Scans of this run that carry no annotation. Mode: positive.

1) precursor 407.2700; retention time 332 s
- 106.9060 (43);
- 116.1067 (975);
- 140.1429 (215);
- 145.0440 (44);
- 220.1074 (337);
- 221.1113 (229);
- 292.2010 (263);
- 304.1647 (412);
- 305.1682 (999);
- 307.2112 (51);
- 322.1751 (417);
- 323.1786 (962);
- 389.2207 (38);
- 389.3136 (65)

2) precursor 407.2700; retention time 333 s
- 116.0478 (115);
- 287.0688 (36);
- 292.1870 (380);
- 304.1498 (644);
- 305.1585 (999);
- 320.2542 (27);
- 323.2635 (74);
- 345.2395 (33);
- 349.3530 (74);
- 361.1875 (26);
- 372.3672 (30);
- 388.3566 (51);
- 389.2580 (356);
- 390.1392 (43)

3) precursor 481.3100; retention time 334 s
- 123.0900 (38);
- 157.1397 (82);
- 215.1926 (62);
- 273.2301 (34);
- 369.4344 (58);
- 387.2486 (94);
- 405.2628 (999);
- 420.7742 (45);
- 421.3946 (120);
- 423.2603 (590);
- 423.9385 (37);
- 449.2735 (40);
- 463.2838 (281);
- 464.3210 (63)

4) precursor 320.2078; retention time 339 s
- 115.1007 (75);
- 125.1036 (85);
- 139.1336 (90);
- 157.1265 (140);
- 195.1710 (169);
- 227.2113 (182);
- 235.1983 (91);
- 237.1849 (159);
- 246.2301 (105);
- 275.2014 (72);
- 285.3516 (106);
- 292.2159 (73);
- 302.2232 (557);
- 303.2053 (999)

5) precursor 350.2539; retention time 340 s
- 95.1082 (58);
- 99.0777 (111);
- 111.0559 (65);
- 139.0432 (61);
- 140.1832 (202);
- 287.2307 (105);
- 290.1795 (93);
- 292.1677 (999);
- 299.2885 (76);
- 308.1985 (73);
- 315.2204 (114);
- 322.3096 (74);
- 332.1731 (802);
- 333.2197 (356)

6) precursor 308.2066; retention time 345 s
- 122.0933 (52);
- 138.1258 (100);
- 191.1753 (53);
- 205.1216 (51);
- 207.1474 (51);
- 235.1719 (50);
- 251.1056 (53);
- 263.0422 (61);
- 264.1546 (45);
- 272.3311 (81);
- 274.2235 (90);
- 276.2960 (47);
- 290.2563 (999);
- 291.2910 (400)

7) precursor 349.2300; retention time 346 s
- 149.0895 (84);
- 211.2299 (77);
- 233.1423 (139);
- 247.0994 (125);
- 277.1578 (78);
- 289.2418 (116);
- 291.1945 (242);
- 292.1892 (179);
- 303.3242 (127);
- 305.2798 (103);
- 313.2976 (160);
- 314.1711 (116);
- 331.1599 (999);
- 332.2761 (165)

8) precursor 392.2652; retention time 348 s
- 113.0473 (331);
- 149.0380 (403);
- 150.0762 (193);
- 157.1573 (307);
- 280.1850 (626);
- 292.2439 (423);
- 293.2053 (542);
- 329.2768 (215);
- 332.2751 (263);
- 334.2609 (232);
- 341.2850 (178);
- 357.2833 (444);
- 374.2989 (939);
- 375.2283 (999)

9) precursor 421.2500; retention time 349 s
- 102.1273 (522);
- 122.9641 (130);
- 320.2132 (174);
- 334.2627 (965);
- 345.1581 (148);
- 347.2431 (126);
- 358.3077 (163);
- 361.2063 (293);
- 363.2514 (368);
- 376.3238 (388);
- 389.2007 (139);
- 403.1204 (999);
- 404.1798 (317);
- 421.2504 (135)

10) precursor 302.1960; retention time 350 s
- 97.0259 (92);
- 99.0499 (37);
- 109.1494 (71);
- 157.1496 (80);
- 169.1537 (48);
- 202.2020 (60);
- 218.1340 (49);
- 227.1656 (129);
- 241.2799 (36);
- 246.2556 (130);
- 267.2050 (174);
- 275.2944 (188);
- 284.3275 (239);
- 285.2329 (999)

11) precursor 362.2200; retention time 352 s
- 99.1078 (180);
- 109.0546 (76);
- 113.1075 (125);
- 115.1007 (60);
- 123.1201 (126);
- 141.0091 (86);
- 157.0734 (105);
- 255.2076 (76);
- 299.1754 (88);
- 302.0943 (67);
- 304.1817 (62);
- 327.1161 (166);
- 344.2262 (409);
- 345.1680 (999)

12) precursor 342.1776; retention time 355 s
- 225.0865 (140);
- 240.1277 (97);
- 241.1770 (132);
- 254.2899 (127);
- 267.1987 (110);
- 282.1880 (108);
- 286.1974 (111);
- 289.1257 (113);
- 297.2576 (99);
- 299.2439 (109);
- 306.2721 (122);
- 307.2198 (217);
- 324.3219 (775);
- 325.1956 (999)

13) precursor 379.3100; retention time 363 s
- 140.1432 (28);
- 239.1975 (31);
- 292.2012 (73);
- 334.2119 (999);
- 361.2309 (50)

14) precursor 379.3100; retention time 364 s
- 88.1018 (448);
- 239.1993 (47);
- 240.2857 (26);
- 292.2341 (162);
- 293.2145 (54);
- 320.3305 (36);
- 334.2775 (999);
- 335.1488 (37);
- 361.2721 (130);
- 362.2964 (30)

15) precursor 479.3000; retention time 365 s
- 142.1054 (287);
- 160.1484 (438);
- 301.1713 (44);
- 320.2328 (102);
- 334.2886 (145);
- 385.3195 (50);
- 391.3462 (104);
- 392.4114 (261);
- 403.2912 (93);
- 419.2918 (81);
- 421.3935 (150);
- 460.5165 (65);
- 461.3642 (999);
- 462.3843 (55)

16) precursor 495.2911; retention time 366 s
- 142.1312 (155);
- 160.1597 (183);
- 325.1111 (61);
- 336.3061 (114);
- 365.3130 (91);
- 407.4119 (64);
- 408.3366 (58);
- 419.4008 (107);
- 433.4090 (67);
- 435.2556 (267);
- 437.2948 (256);
- 463.3896 (100);
- 477.3665 (999);
- 478.2650 (91)

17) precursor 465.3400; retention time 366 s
- 98.0963 (73);
- 100.1113 (23);
- 102.1275 (21);
- 128.1067 (368);
- 140.1433 (20);
- 146.1172 (193);
- 156.1379 (999);
- 174.1484 (451);
- 292.2017 (47)

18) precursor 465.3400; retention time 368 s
- 128.1192 (40);
- 146.0678 (114);
- 156.0452 (160);
- 174.0960 (194);
- 292.2508 (279);
- 320.2008 (66);
- 371.3235 (38);
- 377.4065 (43);
- 378.2597 (40);
- 402.2567 (46);
- 405.2575 (63);
- 407.3155 (83);
- 447.3334 (999);
- 448.2688 (133)

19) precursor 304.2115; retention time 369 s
- 95.1134 (56);
- 113.1265 (153);
- 115.1452 (69);
- 138.1442 (60);
- 164.1857 (67);
- 169.2141 (79);
- 185.2171 (109);
- 211.1303 (630);
- 227.2130 (67);
- 228.1429 (56);
- 247.2043 (61);
- 269.1918 (275);
- 286.2653 (999);
- 287.2419 (685)

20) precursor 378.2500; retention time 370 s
- 140.1430 (123);
- 239.1973 (135);
- 262.1176 (27);
- 265.2126 (40);
- 266.2079 (48);
- 277.1538 (49);
- 286.1564 (23);
- 292.2012 (401);
- 332.2323 (65);
- 360.2271 (999)

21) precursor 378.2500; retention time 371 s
- 113.0257 (32);
- 140.1750 (29);
- 239.2327 (160);
- 248.2120 (41);
- 262.1942 (29);
- 265.2278 (24);
- 266.1964 (65);
- 292.2201 (999);
- 293.1866 (28);
- 332.3341 (23);
- 343.2534 (27);
- 359.4095 (39);
- 360.2796 (759);
- 361.2063 (66)

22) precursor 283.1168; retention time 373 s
- 111.0292 (49);
- 119.0716 (202);
- 129.0247 (50);
- 137.0522 (53);
- 147.0317 (68);
- 181.0968 (36);
- 219.2762 (24);
- 223.1517 (51);
- 237.2902 (54);
- 239.2190 (179);
- 247.2037 (77);
- 250.2614 (28);
- 265.1905 (999);
- 266.2743 (33)

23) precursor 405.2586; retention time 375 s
- 257.1783 (100);
- 271.1494 (144);
- 285.1507 (141);
- 287.1197 (122);
- 331.2597 (167);
- 345.1600 (365);
- 347.3235 (148);
- 360.2894 (132);
- 363.3481 (95);
- 369.2969 (172);
- 370.2629 (185);
- 386.3212 (99);
- 387.2098 (999);
- 388.1713 (817)

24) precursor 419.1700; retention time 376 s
- 100.0910 (254);
- 275.2080 (63);
- 317.2952 (103);
- 320.2713 (689);
- 345.2454 (71);
- 359.3071 (70);
- 360.3567 (59);
- 363.2522 (73);
- 374.2896 (999);
- 384.3746 (95);
- 387.3527 (84);
- 400.3922 (88);
- 401.3069 (563);
- 402.3131 (158)

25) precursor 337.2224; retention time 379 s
- 123.0837 (21);
- 136.9893 (41);
- 179.1625 (21);
- 235.2419 (23);
- 252.1642 (44);
- 253.1167 (187);
- 277.1841 (74);
- 279.2567 (61);
- 291.2592 (47);
- 301.2323 (44);
- 309.1963 (70);
- 319.2260 (583);
- 320.1836 (999);
- 321.0091 (29)

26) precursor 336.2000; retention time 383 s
- 99.0916 (75);
- 102.0911 (34);
- 123.0552 (30);
- 123.1165 (35);
- 124.1118 (46);
- 136.0520 (141);
- 140.1430 (43);
- 151.0499 (112);
- 207.1120 (57);
- 224.1389 (44);
- 252.1336 (999);
- 308.1964 (35);
- 317.2050 (46);
- 318.1813 (149)

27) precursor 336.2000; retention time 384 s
- 136.0377 (25);
- 252.1815 (551);
- 308.2016 (137);
- 318.2402 (999);
- 319.1201 (80)

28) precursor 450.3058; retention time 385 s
- 292.2853 (58);
- 338.4189 (37);
- 345.1708 (34);
- 363.4252 (40);
- 374.3855 (32);
- 387.2227 (28);
- 391.3658 (221);
- 392.3354 (999);
- 393.2232 (25);
- 399.2465 (27);
- 415.3116 (66);
- 432.1425 (147);
- 433.3308 (136);
- 450.3047 (34)

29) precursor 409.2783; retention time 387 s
- 292.2269 (205);
- 293.2068 (194);
- 332.3131 (40);
- 333.2694 (62);
- 336.3130 (21);
- 361.2472 (31);
- 391.4078 (58);
- 392.2977 (999);
- 393.0344 (25)

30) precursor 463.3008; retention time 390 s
- 157.0345 (254);
- 305.1185 (316);
- 327.2192 (297);
- 348.2794 (327);
- 362.3483 (163);
- 369.3156 (551);
- 376.3039 (285);
- 387.2307 (442);
- 403.0364 (442);
- 405.2675 (659);
- 427.0600 (142);
- 444.4278 (138);
- 445.3922 (863);
- 446.2258 (999)

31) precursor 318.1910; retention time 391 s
- 83.1053 (135);
- 97.0890 (128);
- 99.0198 (232);
- 111.0060 (142);
- 113.0650 (216);
- 125.0325 (114);
- 127.0674 (87);
- 141.1223 (91);
- 157.0656 (111);
- 171.0766 (85);
- 184.1673 (83);
- 299.2014 (116);
- 300.1903 (500);
- 301.1343 (999)

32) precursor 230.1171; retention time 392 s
- 82.9979 (30);
- 123.0126 (37);
- 126.1246 (45);
- 128.1335 (32);
- 167.1310 (28);
- 170.1996 (189);
- 188.2134 (55);
- 195.1824 (205);
- 202.2332 (118);
- 212.1989 (781);
- 213.1770 (999);
- 215.1134 (23)

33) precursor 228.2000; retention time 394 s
- 109.1103 (22);
- 129.1337 (23);
- 151.1852 (26);
- 175.1351 (293);
- 193.1667 (773);
- 210.2123 (168);
- 211.1669 (999)

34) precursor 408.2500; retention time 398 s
- 260.1513 (504);
- 277.1558 (19);
- 288.1693 (18);
- 291.1934 (115);
- 292.2013 (590);
- 306.1801 (16);
- 318.1798 (20);
- 332.2325 (218);
- 336.1911 (36);
- 360.2273 (107);
- 361.2353 (658);
- 372.2271 (44);
- 390.2362 (18);
- 408.2482 (999)

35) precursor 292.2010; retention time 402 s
- 123.1424 (59);
- 164.1733 (63);
- 204.1801 (65);
- 207.1154 (64);
- 209.1237 (220);
- 215.1053 (105);
- 218.1578 (181);
- 232.2187 (114);
- 234.2733 (90);
- 246.1375 (85);
- 274.1695 (999);
- 275.2486 (273);
- 283.2068 (65);
- 292.1971 (275)

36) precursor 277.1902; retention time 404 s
- 149.1076 (131);
- 155.1828 (100);
- 165.1910 (67);
- 180.9658 (75);
- 189.1998 (83);
- 203.1561 (189);
- 205.1189 (243);
- 217.2427 (144);
- 219.1787 (190);
- 221.1977 (199);
- 231.1514 (177);
- 235.2210 (120);
- 259.2074 (999);
- 260.0638 (120)

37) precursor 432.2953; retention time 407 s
- 156.1776 (141);
- 255.1776 (43);
- 302.2037 (45);
- 321.0211 (55);
- 323.0880 (46);
- 344.1285 (45);
- 358.1978 (45);
- 369.2661 (54);
- 372.2931 (95);
- 374.2916 (66);
- 387.2875 (390);
- 397.0549 (171);
- 414.1922 (361);
- 415.2681 (999)

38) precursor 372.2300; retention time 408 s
- 256.2489 (22);
- 270.2940 (57);
- 288.1501 (999);
- 289.1558 (115);
- 298.1891 (23);
- 309.2933 (31);
- 312.3222 (30);
- 314.2958 (38);
- 326.2463 (26);
- 327.2876 (83);
- 337.2985 (28);
- 354.2607 (532);
- 355.1912 (477);
- 356.1750 (42)

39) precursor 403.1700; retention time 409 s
- 121.0750 (40);
- 138.0790 (61);
- 153.0871 (32);
- 265.1517 (72);
- 266.1624 (111);
- 267.0755 (199);
- 283.1318 (68);
- 329.2423 (85);
- 343.1331 (42);
- 345.0989 (75);
- 347.2324 (41);
- 367.2942 (32);
- 385.1653 (999);
- 386.2296 (156)

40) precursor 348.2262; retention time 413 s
- 181.0939 (36);
- 264.1496 (211);
- 265.1602 (272);
- 271.0602 (40);
- 274.2545 (75);
- 288.1920 (65);
- 290.0507 (52);
- 292.2767 (211);
- 293.2482 (75);
- 306.1915 (61);
- 312.2816 (40);
- 320.3148 (55);
- 330.2323 (999);
- 331.1429 (347)

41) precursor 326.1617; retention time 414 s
- 219.0956 (260);
- 242.1567 (59);
- 243.1070 (999);
- 266.1890 (84);
- 267.1797 (108);
- 268.1215 (110);
- 281.2488 (180);
- 285.1249 (91);
- 290.2080 (123);
- 294.1031 (117);
- 298.2035 (221);
- 308.1286 (995);
- 309.1280 (358);
- 311.2733 (57)

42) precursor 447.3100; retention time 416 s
- 171.2062 (248);
- 181.1037 (136);
- 255.1852 (101);
- 289.1101 (825);
- 333.2946 (179);
- 348.2660 (999);
- 360.3965 (167);
- 376.3259 (191);
- 387.4211 (234);
- 389.3157 (939);
- 402.3006 (266);
- 429.3221 (534);
- 430.3320 (276);
- 431.1561 (322)

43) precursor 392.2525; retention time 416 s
- 116.1067 (25);
- 140.1430 (29);
- 155.0101 (29);
- 292.2017 (118);
- 293.2047 (408);
- 320.2201 (32);
- 337.0229 (138);
- 348.2273 (999)

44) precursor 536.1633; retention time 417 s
- 149.0445 (606);
- 167.0551 (249);
- 221.0840 (121);
- 223.0631 (91);
- 225.0424 (87);
- 239.0944 (65);
- 281.0504 (550);
- 299.0610 (999);
- 326.9634 (25);
- 341.0166 (59);
- 344.9756 (378);
- 355.0692 (26);
- 359.0274 (155);
- 415.0356 (182)

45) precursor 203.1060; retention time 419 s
- 109.0903 (71);
- 119.1141 (66);
- 121.0826 (79);
- 133.1608 (181);
- 141.1660 (90);
- 143.0755 (787);
- 147.1035 (255);
- 155.1388 (94);
- 159.1756 (96);
- 161.1673 (344);
- 162.0147 (395);
- 175.1852 (179);
- 184.2010 (77);
- 185.1543 (999)

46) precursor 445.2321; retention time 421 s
- 195.1286 (94);
- 295.2179 (267);
- 296.2896 (91);
- 329.2281 (112);
- 357.2903 (77);
- 371.1618 (143);
- 376.3656 (115);
- 385.1655 (111);
- 386.2740 (76);
- 387.3386 (123);
- 426.5243 (134);
- 427.4014 (243);
- 428.2496 (138);
- 429.1450 (999)

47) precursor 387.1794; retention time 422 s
- 97.0061 (35);
- 105.0258 (999);
- 119.0016 (66);
- 126.9737 (142);
- 136.9902 (28);
- 144.9973 (40);
- 203.0446 (26);
- 233.0407 (51);
- 245.0911 (50);
- 263.0684 (177);
- 265.0849 (116);
- 281.0576 (475);
- 369.1875 (58)

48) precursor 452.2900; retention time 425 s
- 349.2254 (142);
- 364.2617 (141);
- 375.3648 (224);
- 376.3470 (354);
- 388.3188 (154);
- 389.3875 (259);
- 393.2026 (196);
- 394.4342 (605);
- 396.2035 (235);
- 406.4042 (148);
- 407.4023 (170);
- 417.3835 (142);
- 434.3388 (880);
- 435.2603 (999)

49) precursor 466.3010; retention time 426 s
- 372.3032 (89);
- 388.3010 (114);
- 390.2976 (127);
- 391.2125 (67);
- 393.3324 (77);
- 407.2708 (135);
- 408.2607 (388);
- 409.2454 (388);
- 411.1866 (77);
- 419.3419 (60);
- 420.3122 (128);
- 449.1578 (533);
- 450.1642 (999);
- 451.0195 (47)

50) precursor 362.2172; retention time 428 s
- 97.0540 (136);
- 99.1035 (144);
- 101.1347 (99);
- 123.0526 (115);
- 157.1178 (136);
- 169.1618 (121);
- 260.3053 (66);
- 261.3109 (122);
- 279.0456 (91);
- 320.2373 (67);
- 327.2864 (75);
- 343.7263 (81);
- 344.3657 (557);
- 345.2436 (999)

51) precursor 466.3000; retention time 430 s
- 406.1717 (32);
- 408.2324 (178);
- 419.3976 (74);
- 448.2470 (290);
- 449.1855 (999)

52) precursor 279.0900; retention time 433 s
- 278.1318 (8);
- 278.1940 (999);
- 278.2579 (8);
- 278.3000 (6);
- 279.0930 (322);
- 279.1628 (9);
- 279.1960 (125)

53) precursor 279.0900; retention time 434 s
- 149.0118 (169);
- 203.0179 (75);
- 205.0219 (979);
- 207.1127 (46);
- 219.0978 (106);
- 221.1699 (222);
- 223.2022 (59);
- 233.1220 (123);
- 237.2059 (69);
- 243.2594 (155);
- 251.2053 (46);
- 260.2022 (138);
- 261.1602 (999);
- 262.1113 (68)

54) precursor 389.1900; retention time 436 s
- 105.0642 (999);
- 106.0642 (580);
- 107.0730 (133);
- 126.9854 (139);
- 128.0208 (78);
- 264.1158 (128);
- 265.1287 (164);
- 266.0893 (65);
- 267.1892 (80);
- 281.1418 (104);
- 282.1100 (279);
- 283.0984 (390);
- 333.2211 (461);
- 371.2778 (190)

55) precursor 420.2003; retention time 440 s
- 157.0743 (37);
- 283.0845 (139);
- 292.2625 (163);
- 318.2296 (41);
- 336.2194 (42);
- 360.3456 (42);
- 369.3176 (37);
- 374.2976 (89);
- 375.2650 (33);
- 385.2469 (61);
- 388.2474 (104);
- 389.2787 (172);
- 402.2603 (398);
- 403.2566 (999)

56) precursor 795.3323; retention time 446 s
- 297.2388 (112);
- 381.2017 (93);
- 393.3786 (102);
- 409.1504 (999);
- 603.3169 (105);
- 665.6263 (135);
- 691.5502 (97);
- 695.4242 (106);
- 713.5037 (91);
- 719.8544 (220);
- 748.2395 (113);
- 759.2573 (258);
- 768.0330 (96);
- 777.5826 (539)

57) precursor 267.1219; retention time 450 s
- 105.0846 (302);
- 111.0626 (56);
- 113.0486 (63);
- 119.0550 (121);
- 121.0618 (999);
- 129.0007 (269);
- 147.0324 (362);
- 169.1226 (67);
- 193.1205 (53);
- 209.2662 (49);
- 211.2122 (74);
- 221.2353 (57);
- 231.1514 (105);
- 249.1658 (826)

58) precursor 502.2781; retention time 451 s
- 100.1120 (54);
- 102.0910 (39);
- 116.1067 (999);
- 118.0860 (38);
- 140.1430 (37);
- 401.2637 (105);
- 402.2679 (21)

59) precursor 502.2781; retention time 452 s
- 116.0263 (999);
- 354.1139 (34);
- 361.2218 (42);
- 387.1884 (67);
- 401.2755 (352);
- 402.2619 (120);
- 442.1782 (87);
- 443.1578 (109);
- 444.2534 (27);
- 457.4166 (27);
- 467.3021 (55);
- 483.5134 (34);
- 484.3950 (139);
- 485.3643 (157)

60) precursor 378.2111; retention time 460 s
- 97.0238 (256);
- 99.1240 (259);
- 111.0848 (190);
- 112.9792 (247);
- 115.0650 (208);
- 123.1306 (204);
- 137.1172 (126);
- 248.1103 (352);
- 277.2368 (188);
- 292.3018 (129);
- 294.1960 (163);
- 332.3041 (352);
- 360.2500 (999);
- 361.2021 (443)

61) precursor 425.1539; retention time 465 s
- 289.1401 (802);
- 295.2353 (193);
- 305.2139 (238);
- 309.2857 (219);
- 322.2277 (236);
- 323.1963 (789);
- 324.2419 (390);
- 351.2665 (219);
- 367.2430 (264);
- 380.2957 (263);
- 381.3286 (192);
- 406.2742 (292);
- 407.3368 (999);
- 408.4124 (360)

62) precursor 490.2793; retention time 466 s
- 104.0843 (999);
- 373.8929 (97);
- 387.2086 (412);
- 388.1904 (102);
- 389.2700 (106);
- 391.4209 (183);
- 395.9789 (104);
- 427.3610 (103);
- 430.2917 (199);
- 432.3002 (242);
- 439.4535 (102);
- 455.3178 (202);
- 472.3141 (876);
- 473.3058 (510)

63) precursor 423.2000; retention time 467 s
- 123.0634 (59);
- 265.2204 (57);
- 277.2226 (999);
- 291.2560 (66);
- 321.2294 (70);
- 349.1696 (49);
- 350.3410 (57);
- 363.2430 (172);
- 365.2594 (49);
- 377.3257 (60);
- 378.3320 (186);
- 404.4098 (76);
- 405.3376 (662);
- 406.4079 (303)

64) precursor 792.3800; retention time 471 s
- 362.2184 (118);
- 423.3371 (142);
- 433.0291 (155);
- 592.3104 (143);
- 605.7317 (165);
- 607.5824 (999);
- 662.4661 (137);
- 698.3387 (128);
- 715.3188 (222);
- 748.7007 (175);
- 750.9398 (121);
- 757.4429 (160);
- 774.6831 (577);
- 780.5419 (554)

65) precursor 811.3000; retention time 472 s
- 208.1132 (216);
- 409.2809 (290);
- 425.2233 (999);
- 511.3407 (110);
- 545.3257 (120);
- 604.6482 (231);
- 691.3762 (183);
- 713.9764 (129);
- 724.7202 (215);
- 726.3535 (149);
- 751.6370 (262);
- 758.5017 (180);
- 775.3729 (175);
- 793.3359 (344)

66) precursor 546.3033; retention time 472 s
- 99.0444 (44);
- 100.1122 (56);
- 113.1075 (42);
- 123.0794 (41);
- 124.9915 (40);
- 142.1222 (635);
- 157.0162 (44);
- 159.9417 (27);
- 160.1324 (144);
- 170.1550 (41);
- 171.1488 (999);
- 338.8856 (32);
- 341.3669 (29);
- 426.1604 (78)

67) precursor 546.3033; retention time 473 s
- 142.0702 (388);
- 160.0863 (999);
- 171.1842 (237);
- 387.2660 (80);
- 426.3082 (85);
- 443.1171 (31);
- 486.2795 (82);
- 488.3687 (55);
- 493.3846 (30);
- 500.2708 (29);
- 502.2234 (40);
- 511.3341 (45);
- 528.2842 (342);
- 529.4396 (232)

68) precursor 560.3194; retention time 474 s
- 156.0593 (546);
- 174.1049 (999);
- 185.1781 (91);
- 369.2847 (70);
- 376.3614 (58);
- 402.3566 (151);
- 403.3742 (81);
- 440.4824 (92);
- 500.1665 (116);
- 502.2873 (92);
- 525.3876 (211);
- 542.2976 (658);
- 543.3838 (402);
- 560.3228 (89)

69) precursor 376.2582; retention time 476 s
- 209.1392 (101);
- 275.2700 (46);
- 292.1938 (50);
- 293.1885 (999);
- 302.1713 (479);
- 358.2618 (726)

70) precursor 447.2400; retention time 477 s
- 181.0904 (109);
- 275.2770 (109);
- 289.1246 (972);
- 311.2350 (117);
- 362.1716 (77);
- 370.3054 (90);
- 387.1685 (652);
- 388.2970 (999);
- 389.3078 (101);
- 402.4284 (144);
- 403.3513 (80);
- 428.4806 (177);
- 429.4525 (341);
- 431.1374 (244)

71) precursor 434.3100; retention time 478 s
- 268.1107 (30);
- 283.1363 (45);
- 371.3130 (56);
- 376.2722 (999);
- 377.3148 (72);
- 387.2505 (34);
- 388.2029 (252);
- 389.2265 (906);
- 399.2206 (21);
- 416.2646 (163);
- 417.3441 (42)

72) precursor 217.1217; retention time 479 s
- 111.0671 (61);
- 133.0448 (104);
- 147.1085 (70);
- 155.0691 (88);
- 157.1408 (217);
- 157.9962 (355);
- 159.0641 (127);
- 173.0311 (129);
- 175.8314 (999);
- 185.1636 (162);
- 189.2018 (158);
- 198.2073 (190);
- 199.1410 (944);
- 200.1370 (81)

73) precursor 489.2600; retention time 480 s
- 281.2451 (124);
- 369.3886 (139);
- 374.3228 (190);
- 376.4059 (274);
- 377.3144 (145);
- 387.2950 (132);
- 388.3590 (174);
- 389.2667 (140);
- 390.3679 (179);
- 429.3991 (195);
- 431.2589 (268);
- 471.2491 (999);
- 472.2639 (395);
- 480.6699 (292)

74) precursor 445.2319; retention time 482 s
- 239.1620 (121);
- 351.3929 (132);
- 353.2638 (154);
- 357.2595 (146);
- 371.2909 (312);
- 373.3676 (203);
- 377.3076 (180);
- 385.0507 (246);
- 401.2878 (132);
- 402.4843 (137);
- 427.1898 (305);
- 428.2908 (243);
- 429.2159 (999);
- 429.8606 (171)

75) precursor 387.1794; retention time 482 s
- 97.0039 (40);
- 105.0684 (999);
- 108.9783 (22);
- 118.9919 (74);
- 126.9788 (156);
- 136.9982 (23);
- 145.0980 (50);
- 203.1315 (25);
- 233.0504 (65);
- 245.1447 (43);
- 263.0771 (167);
- 265.1036 (114);
- 281.0692 (499);
- 369.2491 (53)

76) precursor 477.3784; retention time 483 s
- 102.0867 (999);
- 376.2598 (609);
- 377.2610 (278);
- 378.2661 (61)

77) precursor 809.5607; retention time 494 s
- 265.0977 (48);
- 376.3632 (81);
- 416.2061 (106);
- 433.2527 (294);
- 434.2133 (999);
- 435.1407 (88);
- 455.1984 (54);
- 489.1164 (54);
- 507.3930 (50);
- 554.9492 (77);
- 749.5315 (94);
- 765.3320 (55);
- 791.4766 (60);
- 792.5215 (113)

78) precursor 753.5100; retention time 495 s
- 124.8328 (33);
- 205.2262 (30);
- 286.2769 (35);
- 376.2587 (582);
- 377.2619 (999);
- 378.2647 (606);
- 472.2298 (36);
- 738.4427 (41)

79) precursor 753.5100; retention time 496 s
- 376.3415 (575);
- 377.3332 (999);
- 378.2986 (571);
- 378.9079 (34)

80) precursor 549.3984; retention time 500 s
- 98.0963 (155);
- 156.1380 (999);
- 174.1485 (233);
- 376.2588 (69)

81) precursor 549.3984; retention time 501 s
- 156.1004 (122);
- 174.0993 (211);
- 376.3101 (561);
- 531.4484 (999);
- 532.0960 (39)

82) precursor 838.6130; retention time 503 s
- 295.2975 (217);
- 574.1538 (168);
- 653.6841 (668);
- 692.1897 (242);
- 715.0665 (277);
- 717.2762 (196);
- 737.4119 (162);
- 742.4612 (287);
- 751.7665 (412);
- 761.7181 (173);
- 776.3232 (290);
- 802.7737 (178);
- 820.4060 (402);
- 821.5165 (999)

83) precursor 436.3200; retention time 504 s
- 376.3113 (249);
- 377.3233 (999);
- 378.2862 (105);
- 418.3193 (47)

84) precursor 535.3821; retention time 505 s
- 142.1224 (999);
- 160.1329 (672);
- 376.2588 (141)

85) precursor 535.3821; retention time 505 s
- 142.0962 (83);
- 160.1051 (159);
- 376.3036 (797);
- 376.9527 (41);
- 517.4288 (999);
- 518.2939 (21)

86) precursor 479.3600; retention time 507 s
- 102.1102 (753);
- 103.1176 (517);
- 376.4208 (999);
- 377.3445 (312);
- 378.3779 (334);
- 379.3010 (86);
- 419.2390 (84);
- 420.3663 (37);
- 421.3287 (62);
- 434.5246 (31);
- 435.4045 (119);
- 436.0204 (32);
- 461.3421 (296);
- 462.3754 (92)

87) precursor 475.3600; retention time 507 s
- 100.1120 (622);
- 376.2586 (999);
- 475.3633 (186)

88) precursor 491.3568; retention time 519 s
- 116.1068 (999);
- 117.1100 (279);
- 140.1431 (20);
- 376.2586 (140);
- 377.2619 (418)

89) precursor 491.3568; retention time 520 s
- 116.0516 (260);
- 117.0831 (95);
- 376.3063 (411);
- 377.3133 (999);
- 433.4675 (31);
- 434.3632 (126);
- 474.3541 (31)

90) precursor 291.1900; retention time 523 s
- 149.0343 (164);
- 163.2133 (50);
- 189.2020 (70);
- 209.1381 (999);
- 218.2155 (146);
- 231.2227 (65);
- 233.1758 (67);
- 235.2551 (45);
- 245.2685 (67);
- 255.1443 (67);
- 263.2580 (93);
- 273.2256 (323);
- 274.1982 (538);
- 275.2041 (73)

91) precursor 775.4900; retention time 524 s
- 382.2052 (23);
- 398.2407 (610);
- 399.2436 (999);
- 400.2463 (646)

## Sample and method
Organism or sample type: Homo sapiens
Instrument: LTQ Orbitrap Velos
Method: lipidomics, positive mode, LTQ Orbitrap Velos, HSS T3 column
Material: primary human airway epithelial cells
Time: 48 h
Extract: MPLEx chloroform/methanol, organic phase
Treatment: mock infection
Study: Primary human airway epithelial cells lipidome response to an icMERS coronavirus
